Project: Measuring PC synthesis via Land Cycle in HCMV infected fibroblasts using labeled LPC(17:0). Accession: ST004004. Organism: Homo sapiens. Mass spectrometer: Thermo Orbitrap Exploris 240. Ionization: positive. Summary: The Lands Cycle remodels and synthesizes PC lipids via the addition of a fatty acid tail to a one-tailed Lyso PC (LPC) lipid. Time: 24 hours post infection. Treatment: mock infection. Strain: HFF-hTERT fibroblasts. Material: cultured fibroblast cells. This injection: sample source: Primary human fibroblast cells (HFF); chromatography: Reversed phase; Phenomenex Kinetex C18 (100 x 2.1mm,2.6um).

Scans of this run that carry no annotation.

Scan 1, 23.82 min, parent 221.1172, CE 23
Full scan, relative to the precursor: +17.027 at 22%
90.9765, 43
109.9577, 7
113.0282, 7
221.1171, 100

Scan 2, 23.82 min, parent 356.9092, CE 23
50.1048, 84
60.4904, 100
90.8310, 87
105.1039, 88
219.8286, 89
235.4261, 92
278.4560, 77

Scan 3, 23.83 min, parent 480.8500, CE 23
81.0045, 81
112.0433, 79
118.8851, 77
154.9010, 76
168.0654, 90
282.9055, 81
304.1871, 76
311.7050, 87
350.8929, 100
353.3847, 82
433.9971, 83

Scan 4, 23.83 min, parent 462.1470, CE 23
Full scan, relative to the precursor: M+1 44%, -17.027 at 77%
85.9111, 73
137.0845, 77
181.1133, 74
340.1636, 100
350.3529, 75

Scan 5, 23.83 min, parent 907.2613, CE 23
102.9360, 83
102.9585, 82
111.9137, 92
116.1045, 76
122.0172, 78
262.7839, 90
284.7606, 89
431.0867, 100
794.1147, 89

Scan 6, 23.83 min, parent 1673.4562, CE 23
485.5582, 100

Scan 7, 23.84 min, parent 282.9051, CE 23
54.1135, 98
97.7188, 97
135.4816, 82
147.0474, 93
154.5279, 100
221.1058, 85

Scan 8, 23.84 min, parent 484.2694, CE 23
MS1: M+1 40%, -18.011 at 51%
102.9491, 48
139.7355, 48
165.3109, 53
185.3593, 55
327.0343, 52
484.2755, 100

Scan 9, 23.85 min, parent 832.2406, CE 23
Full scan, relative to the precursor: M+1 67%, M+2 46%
88.0162, 7
149.0452, 9
217.0371, 7
221.0845, 13
239.0948, 10
281.0503, 12
299.0624, 30
355.0703, 100
359.0302, 11
388.1244, 7
406.9659, 7
415.0378, 14
429.0898, 11
458.8486, 7
503.1074, 11
689.3203, 9

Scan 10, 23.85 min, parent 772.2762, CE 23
80.9476, 100
103.9070, 63
107.9669, 88
233.1408, 64
239.0926, 68
485.0926, 73

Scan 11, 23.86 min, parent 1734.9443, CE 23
151.3588, 78
189.7466, 100
269.5827, 76
270.7262, 79
379.0446, 88
411.1631, 86
742.6534, 78
821.4108, 78
1500.3870, 84

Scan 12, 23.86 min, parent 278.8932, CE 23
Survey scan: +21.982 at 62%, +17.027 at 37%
72.8954, 97
189.2377, 100
201.0960, 90
239.2260, 87

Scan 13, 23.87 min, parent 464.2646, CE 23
58.4080, 92
61.2380, 99
78.6918, 99
79.6444, 99
84.0691, 86
94.5633, 100
135.8229, 89

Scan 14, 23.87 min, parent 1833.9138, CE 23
358.8914, 77
367.2871, 86
372.6245, 92
630.0446, 100

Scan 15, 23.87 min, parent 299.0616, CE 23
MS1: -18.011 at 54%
73.0120, 80
97.0710, 69
187.2327, 69
226.0955, 83
299.0625, 100

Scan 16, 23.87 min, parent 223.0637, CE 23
64.9667, 14
91.8878, 16
93.0734, 16
177.0421, 15
195.9380, 15
197.1307, 14
201.1238, 14
223.0637, 100

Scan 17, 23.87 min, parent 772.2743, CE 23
107.9668, 100
215.9153, 73
421.9385, 87
442.5344, 70
664.9929, 70

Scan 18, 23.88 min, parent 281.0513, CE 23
52.0233, 76
56.8624, 81
77.1146, 71
89.8113, 76
90.3694, 74
97.5106, 71
107.6980, 77
156.6011, 82
159.3302, 100
175.9651, 81
218.4611, 74
281.0519, 80

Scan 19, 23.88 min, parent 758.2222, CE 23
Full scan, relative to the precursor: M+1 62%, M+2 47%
82.9448, 5
149.0447, 7
167.0554, 11
221.0845, 15
225.0430, 8
239.0952, 17
260.1619, 5
281.0517, 31
299.0616, 100
341.0183, 12
355.0691, 36
359.0279, 36
367.6737, 5
415.0362, 44
429.0887, 61
437.8044, 5
475.0016, 5
503.1086, 42
734.2935, 5
758.2206, 14

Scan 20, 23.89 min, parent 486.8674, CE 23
68.0138, 100
195.2399, 95
208.1434, 97

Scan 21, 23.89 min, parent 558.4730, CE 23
86.6834, 97
122.7251, 84
143.6898, 92
538.9764, 100

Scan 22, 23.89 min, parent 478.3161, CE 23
51.1979, 79
53.3284, 78
55.5036, 93
61.7926, 79
90.7781, 100
119.4264, 90
142.9054, 89
148.9117, 85
218.2687, 79

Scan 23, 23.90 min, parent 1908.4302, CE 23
164.0695, 60
180.5346, 50
191.6555, 54
202.0888, 100
222.3132, 58
274.6136, 53
316.2916, 50
408.3936, 56
682.9672, 52
732.6968, 52
1026.2634, 63
1518.5728, 75

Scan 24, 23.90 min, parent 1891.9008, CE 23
194.5263, 62
412.3410, 72
968.4368, 70
1401.8785, 79
1433.1151, 100
1457.4349, 67

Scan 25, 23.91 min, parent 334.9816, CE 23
57.5532, 84
65.8394, 74
65.9873, 75
76.1432, 66
102.8155, 75
110.0228, 74
159.5568, 78
205.0235, 100

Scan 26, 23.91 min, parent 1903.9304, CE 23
198.4499, 100
203.2789, 93
261.7713, 81
269.9521, 79
335.3189, 86
407.8588, 92
408.3933, 96
524.7112, 91
557.8762, 97
606.1883, 81
1006.1504, 97

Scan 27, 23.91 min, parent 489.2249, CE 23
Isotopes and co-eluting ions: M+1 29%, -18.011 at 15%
87.0772, 7
355.0076, 7
437.4103, 7
467.2430, 7
489.2249, 100

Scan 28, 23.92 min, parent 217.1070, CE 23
101.8617, 18
155.0705, 20
217.1064, 100

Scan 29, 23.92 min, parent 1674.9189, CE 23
171.2457, 100
206.0283, 70
212.9110, 79
234.7012, 68
473.5821, 73
1630.0730, 77

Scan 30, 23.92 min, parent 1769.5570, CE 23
158.4491, 78
267.7006, 74
424.2107, 86
526.9655, 84
557.7531, 78
700.2937, 74
869.2188, 100
926.4879, 94
1024.6266, 81
1572.9257, 100

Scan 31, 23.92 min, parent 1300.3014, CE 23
388.3961, 89
464.3451, 88
541.7830, 95
1140.7725, 100

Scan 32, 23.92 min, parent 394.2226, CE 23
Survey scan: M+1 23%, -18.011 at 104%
174.1722, 74
179.3295, 88
184.3654, 79
322.2622, 100

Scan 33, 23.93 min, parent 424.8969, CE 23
289.2670, 98
370.8508, 100

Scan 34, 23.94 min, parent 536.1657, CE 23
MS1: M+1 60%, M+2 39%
92.0474, 22
281.0515, 41
290.2199, 23
299.0615, 100
299.1257, 23
397.4331, 21
415.0371, 52
434.3661, 24
503.1089, 42

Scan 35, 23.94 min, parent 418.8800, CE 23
50.0548, 40
228.9525, 44
271.0476, 42
302.7472, 49
324.2547, 45
334.7925, 40
350.8932, 100
385.6801, 46
396.3829, 41

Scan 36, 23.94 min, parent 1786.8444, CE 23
150.1266, 84
159.8951, 100
310.1654, 94
367.3153, 88
475.6418, 82
562.0458, 79
606.5400, 84
670.4866, 85
1006.2824, 93
1586.4337, 100

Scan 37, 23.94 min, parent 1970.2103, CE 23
165.1444, 70
202.0657, 100
222.3775, 66
265.4761, 68
298.5788, 64
343.5060, 64
479.5896, 66
485.5941, 76
595.9706, 63
600.1310, 70
725.6586, 62
1020.8903, 64
1070.3687, 66

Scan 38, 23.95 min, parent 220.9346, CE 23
76.0666, 17
90.9766, 100
103.0031, 15
134.0578, 17

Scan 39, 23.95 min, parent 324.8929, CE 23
50.1796, 91
50.2056, 85
54.8400, 72
76.7760, 100
77.7311, 76
84.4840, 75
88.2746, 82
89.3737, 89
129.3331, 82
130.8117, 99
134.9347, 82

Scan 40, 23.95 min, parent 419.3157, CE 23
96.9987, 92
103.0984, 94
143.0601, 93
175.0711, 87
259.9749, 100

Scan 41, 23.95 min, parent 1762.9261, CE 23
163.8847, 79
172.7375, 69
247.4021, 73
401.7198, 90
567.2324, 100
657.2481, 86
687.5568, 84
794.0732, 75
1059.1610, 85
1230.2126, 84
1415.8726, 91

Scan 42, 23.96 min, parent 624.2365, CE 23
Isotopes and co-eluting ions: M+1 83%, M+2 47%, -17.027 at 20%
108.0771, 87
184.1640, 80
282.1216, 100
431.0451, 76
481.9073, 89

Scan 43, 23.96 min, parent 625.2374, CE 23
85.0038, 85
215.1878, 88
261.3272, 85
516.2116, 100

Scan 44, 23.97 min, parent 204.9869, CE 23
84.9597, 19
88.9782, 18
139.1795, 11
193.0394, 10
202.0889, 20
204.9868, 100

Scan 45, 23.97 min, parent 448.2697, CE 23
60.9990, 90
87.0836, 88
103.8562, 92
121.9759, 90
200.2546, 83
256.9483, 95
269.9098, 91
298.7379, 100

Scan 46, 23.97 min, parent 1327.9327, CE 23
141.8306, 100
153.1667, 73
241.8712, 82
335.1967, 91
355.3897, 80
358.0963, 88
571.7878, 91
766.6953, 86
1178.7446, 83

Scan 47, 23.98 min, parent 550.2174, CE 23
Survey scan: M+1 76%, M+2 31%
85.0437, 72
86.9881, 80
228.9382, 94
343.9812, 83
380.8520, 80
418.1349, 90
462.2136, 80
491.4219, 100

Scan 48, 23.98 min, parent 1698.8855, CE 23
155.7143, 76
171.3757, 79
175.4634, 99
182.3422, 74
196.0762, 76
196.7359, 79
242.5291, 91
256.1253, 73
1059.0590, 100

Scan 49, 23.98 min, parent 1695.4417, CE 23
218.0290, 77
404.7856, 100
1034.7039, 79
1155.9540, 76
1184.5793, 80

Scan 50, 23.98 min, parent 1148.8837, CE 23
253.9590, 78
296.7852, 75
556.9228, 73
713.3256, 82
742.1227, 78
817.0050, 87
1004.4754, 100

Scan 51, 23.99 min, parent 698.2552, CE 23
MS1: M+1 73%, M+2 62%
94.1293, 44
103.0921, 46
166.1774, 50
221.0848, 100
221.8551, 47
239.0955, 74
295.1020, 73
452.0289, 44
